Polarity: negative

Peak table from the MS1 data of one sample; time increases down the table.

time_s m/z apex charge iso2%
254 115.921 1.5e1 - -
255 777.252 2.7e1 - -
255 597.163 1.1e1 - -
256 709.122 2.1e1 - -
256 1512.715 1.2e1 - -
256 695.089 3.4e1 - -
256 826.237 2.1e1 - -
256 838.049 1.3e1 - -
257 277.134 3.5e1 - -
257 161.044 4.9e1 - -
257 418.034 1.3e1 - -
258 602.142 3.1e1 - -
258 536.959 3.0e1 - -
258 576.132 2.0e1 - -
258 784.143 1.3e1 - -
258 649.161 9.1e0 - -
258 1412.262 1.3e1 1 -
259 431.191 2.1e1 - -
259 267.083 2.0e1 - -
259 193.055 1.0e1 - -
260 145.928 8.1e0 - -
260 223.062 9.1e0 - -
261 893.272 9.1e0 - -
261 740.206 5.0e1 - -
262 825.234 4.8e1 - -
262 943.338 4.4e1 - -
262 996.279 1.1e1 - -
262 853.142 4.2e1 - -
262 823.173 1.7e1 - -
262 577.130 7.1e0 - -
262 161.043 6.1e0 - -
263 385.189 2.6e1 - -
263 103.919 1.2e1 - -
263 262.852 6.1e0 - -
263 622.136 5.3e0 - -
263 1103.395 4.1e0 - -
263 611.173 1.8e1 - -
264 750.111 1.0e1 - -
265 403.100 1.1e1 - -
265 146.940 2.0e1 - -
265 582.190 9.1e0 - -
265 893.267 9.1e0 - -
266 839.269 4.2e0 - -
266 754.219 3.4e1 - -
266 359.152 2.5e1 - -
266 183.011 1.7e1 - -
266 206.977 1.1e1 - -
266 174.874 1.1e1 - -
266 871.305 7.9e0 - -
267 777.261 3.4e1 - -
267 102.949 2.9e1 - -
267 178.978 1.2e1 - -
267 720.664 1.1e1 - -
267 162.981 1.0e1 - -
268 829.303 3.8e1 - -
268 973.341 1.4e1 - -
268 634.268 1.2e1 - -
268 828.304 3.7e1 - -
268 811.317 1.1e1 - -
268 912.280 5.1e0 - -
269 617.267 3.7e1 - -
269 648.669 8.1e0 - -
270 560.016 4.9e1 - -
270 223.094 2.2e1 - -
270 628.956 1.4e1 - -
270 179.878 1.3e1 - -
270 625.972 1.1e1 - -
271 259.014 4.8e1 - -
271 532.982 4.7e1 - -
271 982.087 4.2e1 - -
271 577.986 4.2e1 - -
271 977.127 4.1e1 - -
271 979.106 3.9e1 - -
271 875.192 2.6e1 - -
271 1490.147 2.4e1 - -
271 1494.139 2.1e1 - -
271 529.976 3.9e1 - -
271 957.154 3.0e1 - -
271 345.912 2.7e1 - -
271 550.007 2.4e1 - -
271 152.898 2.4e1 - -
271 226.879 2.4e1 - -
271 383.055 1.9e1 - -
272 385.150 4.2e1 - -
272 146.045 2.1e1 - -
272 128.930 1.2e1 - -
272 128.033 1.0e1 - -
272 563.003 9.4e0 - -
274 581.181 4.7e1 - -
275 115.921 1.9e1 - -
276 727.207 1.3e1 - -
276 162.982 8.8e0 - -
276 645.138 3.2e1 - -
276 183.014 1.8e1 - -
276 173.872 8.6e0 - -
277 792.997 3.7e1 - -
277 1208.229 3.0e1 - -
277 695.098 3.0e1 - -
277 604.106 2.7e1 - -
277 861.317 2.6e1 - -
277 591.172 2.1e1 - -
277 603.612 2.1e1 - -
277 492.092 1.3e1 - -
277 431.100 3.2e1 - -
277 795.228 2.8e1 - -
277 1157.339 2.7e1 - -
277 748.005 1.4e1 - -
277 704.025 1.2e1 - -
277 358.028 1.1e1 - -
278 907.327 2.8e1 - -
278 718.078 2.1e1 - -
279 975.363 4.9e1 - -
279 959.371 4.8e1 - -
279 739.224 1.7e1 - -
279 747.249 7.1e0 - -
280 352.061 9.1e0 - -
280 474.146 4.2e1 - -
280 103.920 1.7e1 - -
280 145.930 8.1e0 - -
280 101.940 8.1e0 - -
281 618.123 1.7e1 - -
281 134.990 7.1e0 - -
282 419.135 3.4e1 - -
282 575.120 1.7e1 - -
283 173.077 5.1e0 - -
284 563.135 3.3e1 - -
284 782.278 2.4e1 - -
284 101.027 1.7e1 - -
284 452.022 5.1e0 - -
285 161.043 1.9e1 - -
285 977.290 1.8e1 1 -
286 115.005 3.5e1 - -
286 207.013 2.8e1 - -
286 820.300 2.4e1 - -
286 186.058 1.4e1 - -
286 1027.238 1.3e1 - -
286 651.179 1.2e1 - -
286 173.870 1.2e1 - -
286 770.184 5.8e0 - -
286 658.227 5.1e0 - -
286 447.062 1.0e1 - -
287 402.997 3.0e1 - -
287 175.020 1.5e1 - -
287 290.064 1.2e1 - -
287 534.171 2.7e1 - -
287 632.080 2.4e1 - -
287 146.938 1.5e1 - -
287 103.923 1.1e1 - -
288 371.116 2.3e1 - -
288 535.174 2.3e1 - -
288 605.056 3.6e1 - -
288 676.000 1.1e1 - -
289 225.116 4.0e1 - -
289 477.061 2.6e1 - -
289 739.198 2.3e1 - -
289 967.392 7.1e0 - -
289 701.193 2.6e1 - -
290 585.188 2.5e1 - -
290 345.116 2.2e1 - -
290 703.090 1.4e1 - -
290 919.278 1.7e1 - -
292 195.067 3.3e1 - -
293 1465.155 5.0e1 1 -
293 719.083 4.1e1 - -
293 800.112 4.2e1 - -
293 437.184 3.1e1 - -
293 1144.090 9.0e0 - -
294 696.140 4.8e1 - -
294 740.059 4.7e1 - -
294 437.996 3.6e1 - -
294 151.039 3.5e1 - -
294 387.052 3.4e1 - -
294 1808.247 3.2e1 - -
294 716.053 3.1e1 - -
294 224.439 2.7e1 - -
294 595.135 2.7e1 - -
294 809.029 1.2e1 - -
294 920.156 1.1e1 - -
294 1042.172 4.1e1 - -
294 693.128 3.8e1 - -
294 727.126 3.7e1 - -
294 778.059 3.6e1 - -
294 1093.289 3.1e1 - -
294 153.055 2.9e1 - -
294 620.170 2.7e1 - -
294 504.149 2.5e1 - -
294 121.030 1.9e1 - -
295 1805.210 4.6e1 - -
295 1042.190 4.5e1 - -
295 777.067 4.1e1 - -
295 1807.215 3.8e1 - -
295 1068.139 3.5e1 - -
295 115.921 3.2e1 - -
295 1094.128 2.8e1 - -
295 595.124 2.8e1 - -
295 663.119 2.8e1 - -
295 271.045 2.4e1 - -
295 807.039 2.4e1 - -
295 479.128 2.1e1 - -
295 319.136 1.6e1 - -
